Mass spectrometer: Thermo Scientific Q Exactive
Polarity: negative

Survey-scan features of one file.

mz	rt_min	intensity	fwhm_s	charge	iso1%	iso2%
82.003	15.17	2.6e5	3	-	-	-
699.000	15.17	2.4e5	6	-	-	-
125.993	15.17	2.3e5	4	-	-	-
691.185	15.17	2.2e5	20	-	-	-
554.015	15.17	2.2e5	3	-	-	-
879.497	15.17	2.0e5	5	-	-	-
577.547	15.17	1.0e5	28	-	-	-
587.475	15.17	7.5e4	6	-	-	-
796.323	15.17	6.9e4	4	-	-	-
944.506	15.18	4.2e5	6	-	-	-
632.531	15.18	3.3e5	21	-	-	-
140.009	15.18	2.3e5	11	-	-	-
142.966	15.18	1.1e5	6	-	-	-
757.042	15.19	4.2e5	4	-	-	-
974.028	15.19	3.0e5	11	-	-	-
717.017	15.19	2.5e5	4	-	-	-
867.517	15.19	2.0e5	6	-	-	-
701.022	15.20	2.6e5	6	-	-	-
880.547	15.20	2.5e5	6	-	-	-
157.011	15.20	1.7e5	7	-	-	-
949.520	15.20	7.0e4	4	-	-	-
728.020	15.21	4.5e5	20	-	-	-
741.003	15.21	4.1e5	5	-	-	-
731.011	15.21	3.5e5	6	-	-	-
892.527	15.21	2.2e5	3	-	-	-
945.009	15.21	2.2e5	4	-	-	-
662.510	15.21	1.8e5	3	-	-	-
785.515	15.22	2.3e5	4	-	-	-
265.016	15.22	2.3e5	2	-	-	-
813.014	15.22	1.6e5	6	-	-	-
494.995	15.22	1.6e5	4	-	-	-
172.957	15.22	9.3e4	3	-	-	-
826.516	15.22	8.1e4	3	-	-	-
511.016	15.22	7.1e4	10	-	-	-
387.113	15.22	6.9e4	6	-	-	-
649.008	15.23	4.2e5	8	-	-	-
404.003	15.23	1.4e5	2	-	-	-
186.038	15.23	1.4e5	8	-	-	-
155.032	15.24	2.2e5	13	-	-	-
874.985	15.24	1.3e5	6	-	-	-
594.989	15.25	3.8e5	6	-	-	-
751.481	15.25	3.2e5	3	-	-	-
635.990	15.25	3.1e5	6	-	-	-
576.998	15.25	3.1e5	6	-	-	-
238.994	15.25	2.4e5	10	-	-	-
429.022	15.25	2.4e5	6	-	-	-
904.983	15.25	2.4e5	7	-	-	-
676.992	15.25	1.6e5	3	-	-	-
885.964	15.25	1.5e5	5	-	-	-
669.978	15.25	5.5e4	3	-	-	-
426.737	15.25	4.9e4	6	-	-	-
305.100	15.25	4.7e4	4	-	-	-
762.960	15.25	4.5e5	8	1	34	-
710.479	15.25	3.1e5	3	-	-	-
803.961	15.25	2.0e5	2	-	-	-
740.978	15.25	1.8e5	6	-	-	-
927.967	15.25	1.8e5	2	-	-	-
633.978	15.25	1.6e5	2	-	-	-
754.974	15.25	1.4e5	3	-	-	-
345.221	15.25	1.4e5	5	-	-	-
340.989	15.25	1.3e5	8	-	-	-
729.974	15.25	1.2e5	3	-	-	-
636.492	15.25	1.2e5	4	-	-	-
554.005	15.25	1.1e5	5	-	-	-
553.987	15.26	4.3e5	6	-	-	-
512.986	15.26	2.9e5	4	-	-	-
381.009	15.26	2.1e5	16	-	-	-
442.992	15.26	1.6e5	4	-	-	-
565.968	15.26	1.6e5	7	-	-	-
486.006	15.26	1.1e5	5	-	-	-
263.148	15.26	1.1e5	16	-	-	-
590.967	15.26	1.1e5	3	-	-	-
915.987	15.26	1.1e5	3	-	-	-
856.944	15.26	5.1e4	4	-	-	-
658.975	15.27	4.2e5	6	-	-	-
140.992	15.27	3.7e5	3	-	-	-
721.958	15.27	2.0e5	4	-	-	-
140.798	15.27	1.9e5	8	-	-	-
688.973	15.27	1.7e5	3	-	-	-
183.013	15.27	1.2e5	20	-	-	-
171.027	15.27	4.5e4	6	-	-	-
647.971	15.28	1.8e5	6	-	-	-
344.811	15.28	1.6e5	38	-	-	-
318.068	15.28	1.6e5	7	-	-	-
98.975	15.28	1.2e5	2	-	-	-
262.876	15.28	1.1e5	8	-	-	-
203.032	15.28	1.0e5	4	-	-	-
504.970	15.29	2.6e5	4	-	-	-
606.969	15.29	2.3e5	3	-	-	-
472.003	15.29	2.3e5	3	-	-	-
200.054	15.29	2.0e5	5	-	-	-
639.956	15.29	1.3e5	5	-	-	-
576.972	15.29	1.3e5	7	-	-	-
180.931	15.29	1.3e5	11	-	-	-
149.055	15.29	1.3e5	20	-	-	-
156.998	15.29	1.2e5	8	-	-	-
365.031	15.29	1.0e5	7	-	-	-
513.487	15.29	9.2e4	5	-	-	-
141.236	15.29	8.5e4	3	-	-	-
545.015	15.29	7.9e4	8	-	-	-
627.018	15.29	4.9e4	5	-	-	-
390.000	15.30	4.3e5	10	-	-	-
225.994	15.30	4.0e5	8	-	-	-
598.954	15.30	3.5e5	6	-	-	-
545.971	15.30	3.3e5	7	2	40	-
307.997	15.30	2.7e5	8	-	-	-
201.020	15.30	2.2e5	5	-	-	-
470.023	15.30	2.0e5	2	-	-	-
375.178	15.30	1.5e5	4	-	-	-
224.999	15.30	1.5e5	12	-	-	-
802.952	15.30	1.5e5	7	-	-	-
524.966	15.30	1.4e5	3	-	-	-
137.027	15.30	1.3e5	7	-	-	-
278.986	15.30	1.2e5	5	-	-	-
638.946	15.30	1.1e5	7	-	-	-
400.071	15.30	1.0e5	3	-	-	-
99.038	15.30	9.7e4	8	-	-	-
198.975	15.30	8.7e4	5	-	-	-
346.010	15.30	4.4e4	8	-	-	-
659.978	15.30	4.3e4	3	-	-	-
180.037	15.31	3.7e5	6	-	-	-
516.951	15.31	2.4e5	7	-	-	-
352.212	15.31	1.7e5	9	-	-	-
185.076	15.31	1.6e5	5	-	-	-
463.012	15.31	1.6e5	8	-	-	-
360.989	15.31	1.6e5	10	-	-	-
267.090	15.31	1.4e5	3	-	-	-
155.065	15.31	1.2e5	2	-	-	-
884.955	15.31	1.2e5	8	-	-	-
258.047	15.31	1.2e5	6	-	-	-
98.975	15.31	1.2e5	11	-	-	-
117.001	15.31	1.1e5	4	-	-	-
720.949	15.31	8.8e4	3	-	-	-
331.000	15.31	8.4e4	3	-	-	-
412.991	15.31	8.3e4	6	-	-	-
425.004	15.31	7.8e4	6	-	-	-
92.034	15.31	6.1e4	3	-	-	-
493.985	15.31	4.7e4	4	-	-	-
283.023	15.31	4.2e4	9	-	-	-
120.016	15.32	4.2e5	6	1	15	-
236.065	15.32	4.1e5	7	-	-	-
197.048	15.32	2.3e5	5	-	-	-
118.051	15.32	2.0e5	11	-	-	-
104.035	15.32	1.3e5	5	-	-	-
142.012	15.32	1.1e5	6	-	-	-
215.014	15.32	7.7e4	4	-	-	-
554.990	15.32	6.6e4	5	-	-	-
447.034	15.32	6.0e4	5	-	-	-
428.014	15.32	5.8e4	4	-	-	-
463.969	15.32	5.6e4	5	-	-	-
166.983	15.33	3.2e5	6	-	-	-
265.074	15.33	1.5e5	7	-	-	-
343.001	15.33	1.3e5	7	-	-	-
181.087	15.33	1.2e5	14	-	-	-
227.004	15.33	1.0e5	7	-	-	-
235.181	15.33	1.0e5	8	-	-	-
239.039	15.33	9.8e4	2	-	-	-
494.969	15.33	8.8e4	7	-	-	-
158.989	15.33	8.8e4	48	-	-	-
508.963	15.33	8.0e4	5	-	-	-
222.030	15.33	7.2e4	3	-	-	-
74.024	15.33	7.2e4	8	-	-	-
262.955	15.33	6.4e4	20	-	-	-
426.960	15.33	6.0e4	5	-	-	-
93.046	15.33	6.0e4	8	-	-	-
245.097	15.33	5.9e4	3	-	-	-
411.983	15.33	5.7e4	3	-	-	-
300.009	15.33	5.2e4	3	-	-	-
100.009	15.34	1.8e5	18	-	-	-
283.028	15.34	1.3e5	33	-	-	-
386.786	15.34	1.2e5	3	-	-	-
135.045	15.34	1.1e5	12	-	-	-
313.171	15.34	9.3e4	6	-	-	-
704.917	15.34	7.8e4	5	-	-	-
557.952	15.34	6.2e4	5	-	-	-
92.975	15.34	5.8e4	5	-	-	-
138.987	15.34	5.1e4	6	-	-	-
434.948	15.35	1.9e5	12	-	-	-
168.066	15.35	6.8e4	3	-	-	-
395.174	15.35	5.2e4	5	-	-	-
340.050	15.35	4.6e4	7	-	-	-
280.968	15.35	4.4e4	4	-	-	-
110.072	15.35	4.3e4	6	-	-	-
196.994	15.36	4.5e5	6	-	-	-
149.944	15.36	2.2e5	10	-	-	-
141.966	15.36	2.0e5	5	-	-	-
118.041	15.36	1.0e5	82	-	-	-
98.975	15.36	8.8e4	4	-	-	-
180.932	15.36	7.9e4	3	-	-	-
622.915	15.36	5.1e4	5	-	-	-
257.015	15.36	4.5e4	4	-	-	-
185.154	15.36	4.3e4	3	-	-	-
299.006	15.37	3.4e5	34	-	-	-
352.945	15.37	1.8e5	17	-	-	-
99.037	15.37	1.2e5	15	-	-	-
227.086	15.37	1.0e5	71	-	-	-
196.072	15.37	5.4e4	4	-	-	-
135.050	15.37	5.0e4	37	-	-	-
177.983	15.37	4.2e4	9	-	-	-
147.946	15.38	4.0e5	45	-	-	-
258.986	15.38	1.7e5	20	-	-	-
103.956	15.38	1.3e5	7	-	-	-
105.955	15.38	8.5e4	5	-	-	-
219.175	15.38	4.7e4	5	-	-	-
100.004	15.38	4.4e4	4	-	-	-
156.944	15.38	4.1e4	3	-	-	-
224.165	15.39	4.4e5	8	-	-	-
278.000	15.39	1.5e5	4	-	-	-
242.994	15.39	1.4e5	5	-	-	-
232.979	15.39	1.2e5	10	-	-	-
173.957	15.39	7.4e4	5	-	-	-
244.993	15.39	6.3e4	6	-	-	-
330.988	15.39	5.1e4	7	-	-	-
150.001	15.39	4.7e4	6	-	-	-
320.047	15.39	4.2e4	3	-	-	-
556.943	15.39	4.1e4	11	-	-	-
474.940	15.39	4.1e4	3	-	-	-
101.981	15.40	3.1e5	3	-	-	-
260.998	15.40	2.2e5	30	-	-	-
148.970	15.40	1.2e5	5	-	-	-
313.931	15.40	1.1e5	3	-	-	-
293.999	15.40	7.4e4	8	-	-	-
176.044	15.40	6.7e4	41	-	-	-
101.010	15.40	6.1e4	8	-	-	-
344.958	15.40	5.7e4	7	-	-	-
232.924	15.40	5.4e4	3	-	-	-
147.962	15.40	5.3e4	7	-	-	-
355.978	15.40	5.2e4	5	-	-	-
114.019	15.40	4.0e4	4	-	-	-
140.998	15.41	3.0e5	4	-	-	-
141.037	15.41	2.1e5	2	-	-	-
142.012	15.41	7.1e4	10	-	-	-
122.024	15.41	4.6e4	8	-	-	-
166.993	15.41	4.4e4	5	-	-	-
119.947	15.41	4.3e4	3	-	-	-
161.035	15.41	4.0e4	5	-	-	-
73.029	15.41	3.5e5	3	-	-	-
141.036	15.41	2.6e5	5	-	-	-
106.041	15.41	7.8e4	7	-	-	-
146.024	15.41	7.1e4	55	-	-	-
225.169	15.41	6.6e4	7	-	-	-
135.945	15.41	4.0e4	6	-	-	-
222.914	15.42	2.8e5	2	-	-	-
104.035	15.42	1.3e5	6	-	-	-
126.859	15.42	6.3e4	7	-	-	-
392.938	15.42	5.6e4	30	-	-	-
200.023	15.42	4.8e4	6	-	-	-
130.060	15.42	4.1e4	6	-	-	-
174.954	15.42	4.1e4	6	-	-	-
338.998	15.43	5.2e4	13	-	-	-
103.022	15.43	4.7e4	55	-	-	-
89.024	15.44	3.0e5	15	-	-	-
147.022	15.44	7.6e4	5	-	-	-
188.939	15.44	6.3e4	44	-	-	-
352.006	15.44	5.3e4	26	-	-	-
137.024	15.44	5.0e4	16	-	-	-
236.952	15.45	3.1e5	5	-	-	-
101.981	15.45	3.1e5	5	-	-	-
117.928	15.45	2.3e5	4	-	-	-
115.920	15.45	1.1e5	8	-	-	-
135.971	15.45	9.7e4	8	-	-	-
115.939	15.45	8.0e4	104	-	-	-
171.957	15.45	7.6e4	55	-	-	-
304.855	15.45	4.9e4	8	-	-	-
235.953	15.46	2.0e5	8	-	-	-
270.942	15.46	1.7e5	41	-	-	-
76.970	15.46	1.7e5	17	-	-	-
96.976	15.46	1.3e5	82	-	-	-
141.966	15.46	1.2e5	10	-	-	-
159.939	15.46	1.1e5	4	-	-	-
283.264	15.46	8.9e4	48	-	-	-
98.975	15.46	8.5e4	10	-	-	-
132.923	15.46	7.7e4	9	-	-	-
118.927	15.46	7.2e4	5	-	-	-
150.921	15.46	4.3e4	9	-	-	-
115.040	15.47	2.3e5	19	-	-	-
99.926	15.47	1.3e5	10	-	-	-
134.973	15.47	8.2e4	23	-	-	-
148.906	15.47	5.6e4	8	-	-	-
173.957	15.47	5.3e4	7	-	-	-
160.935	15.48	9.7e4	7	-	-	-
82.003	15.48	5.2e4	7	-	-	-
98.974	15.49	9.1e4	5	-	-	-
131.090	15.49	6.0e4	63	-	-	-
155.027	15.49	4.1e4	14	-	-	-
162.960	15.50	1.0e5	43	-	-	-
203.869	15.50	7.8e4	55	-	-	-
205.867	15.50	7.6e4	56	-	-	-
186.103	15.51	1.2e5	49	-	-	-
156.998	15.51	1.2e5	70	-	-	-
104.035	15.51	1.1e5	10	-	-	-
248.973	15.51	6.5e4	61	-	-	-
155.065	15.51	6.1e4	9	-	-	-
181.087	15.51	5.0e4	10	-	-	-
127.897	15.52	3.1e5	64	-	-	-
135.045	15.52	9.4e4	3	-	-	-
126.950	15.52	5.2e4	12	-	-	-
227.201	15.52	4.3e4	43	-	-	-
100.985	15.53	1.4e5	16	-	-	-
254.961	15.53	5.0e4	30	-	-	-
256.995	15.54	9.5e4	80	-	-	-
130.060	15.54	4.1e4	4	-	-	-
198.965	15.54	4.0e4	16	-	-	-
136.051	15.55	4.1e4	8	-	-	-
144.975	15.59	9.4e4	35	-	-	-
400.867	15.59	4.0e4	29	-	-	-
76.970	15.60	1.7e5	3	-	-	-
142.074	15.60	6.7e4	3	-	-	-
115.040	15.61	2.1e5	9	-	-	-
145.970	15.61	6.9e4	57	-	-	-
141.004	15.64	1.4e5	6	-	-	-
123.048	15.64	4.3e4	49	-	-	-
100.985	15.65	1.2e5	23	-	-	-
140.964	15.66	4.3e5	5	1	12	-
76.970	15.66	1.7e5	9	-	-	-
135.045	15.66	9.1e4	2	-	-	-
367.046	15.66	4.8e4	46	-	-	-
155.065	15.67	7.1e4	6	-	-	-
222.915	15.67	4.5e4	6	-	-	-
188.905	15.68	7.4e4	45	-	-	-
98.975	15.68	5.4e4	6	-	-	-
294.903	15.68	5.1e4	45	-	-	-
99.038	15.68	4.9e4	5	-	-	-
376.906	15.69	5.3e4	29	-	-	-
148.906	15.69	4.4e4	28	-	-	-
154.940	15.69	4.3e4	26	-	-	-
365.051	15.70	1.3e5	47	-	-	-
310.935	15.70	8.2e4	45	-	-	-
155.065	15.71	6.5e4	3	-	-	-
228.931	15.72	7.1e4	52	-	-	-
114.897	15.72	4.1e4	34	-	-	-
255.233	15.73	1.7e5	65	-	-	-
127.996	15.74	1.2e5	20	-	-	-
143.991	15.76	2.7e5	50	-	-	-
104.035	15.77	8.9e4	14	-	-	-
105.955	15.77	4.2e4	5	-	-	-
146.909	15.78	4.0e4	8	-	-	-
141.036	15.84	5.0e4	16	-	-	-
155.065	15.87	5.8e4	5	-	-	-
211.882	15.88	5.7e4	33	-	-	-
140.998	15.91	4.9e4	9	-	-	-
130.060	15.94	4.0e4	7	-	-	-
104.035	15.96	7.4e4	8	-	-	-
155.065	15.96	6.7e4	9	-	-	-
136.891	15.98	1.2e5	44	-	-	-
281.107	15.98	6.8e4	15	-	-	-
147.022	15.98	6.2e4	18	-	-	-
263.097	15.98	6.0e4	13	-	-	-
131.035	16.00	6.0e4	109	-	-	-
140.964	16.01	4.1e5	5	-	-	-
270.003	16.04	3.1e5	101	1	9	37
104.035	16.04	7.2e4	2	-	-	-
104.035	16.09	6.3e4	2	-	-	-
116.972	16.09	4.5e4	27	-	-	-
96.960	16.10	8.1e4	91	-	-	-
155.065	16.10	6.0e4	5	-	-	-
104.035	16.13	6.4e4	8	-	-	-
140.964	16.14	3.9e5	4	1	4	-
134.894	16.14	3.8e5	45	-	-	-
272.883	16.14	9.0e4	27	-	-	-
155.065	16.14	6.5e4	7	-	-	-
215.837	16.16	4.3e5	58	-	-	-
141.070	16.17	4.1e5	4	-	-	-
147.022	16.17	5.5e4	7	-	-	-
140.964	16.23	2.9e5	4	-	-	-
217.835	16.23	2.0e5	58	-	-	-
98.972	16.23	1.4e5	22	-	-	-
313.931	16.23	8.8e4	24	-	-	-
320.047	16.24	8.1e4	16	-	-	-
135.895	16.24	4.2e4	45	-	-	-
90.971	16.25	5.4e4	75	-	-	-
239.016	16.28	4.3e5	85	1	7	9
141.070	16.28	3.1e5	5	-	-	-
77.015	16.28	4.6e4	32	-	-	-
212.834	16.28	4.2e4	50	-	-	-
140.964	16.30	1.1e5	4	-	-	-
239.039	16.35	1.4e5	24	-	-	-
104.035	16.35	6.8e4	9	-	-	-
155.065	16.37	6.8e4	11	-	-	-
141.070	16.39	2.3e5	5	-	-	-
140.963	16.40	2.3e5	4	-	-	-
104.035	16.45	6.4e4	8	-	-	-
141.070	16.49	2.1e5	6	-	-	-
140.964	16.53	1.9e5	5	-	-	-
141.070	16.55	1.9e5	5	-	-	-
140.964	16.56	1.9e5	3	-	-	-
155.065	16.56	6.0e4	3	-	-	-
125.900	16.57	3.2e5	117	-	-	-
104.035	16.63	5.8e4	6	-	-	-
140.963	16.64	1.9e5	8	-	-	-
156.998	16.65	1.1e5	6	-	-	-
141.070	16.69	1.7e5	6	-	-	-
140.964	16.71	1.5e5	4	-	-	-
155.065	16.72	5.9e4	3	-	-	-
156.998	16.73	1.2e5	6	-	-	-
104.035	16.73	5.4e4	12	-	-	-
155.065	16.80	5.6e4	10	-	-	-
147.023	16.80	4.5e4	6	-	-	-
76.970	16.82	1.8e5	65	-	-	-
141.070	16.82	1.5e5	5	-	-	-
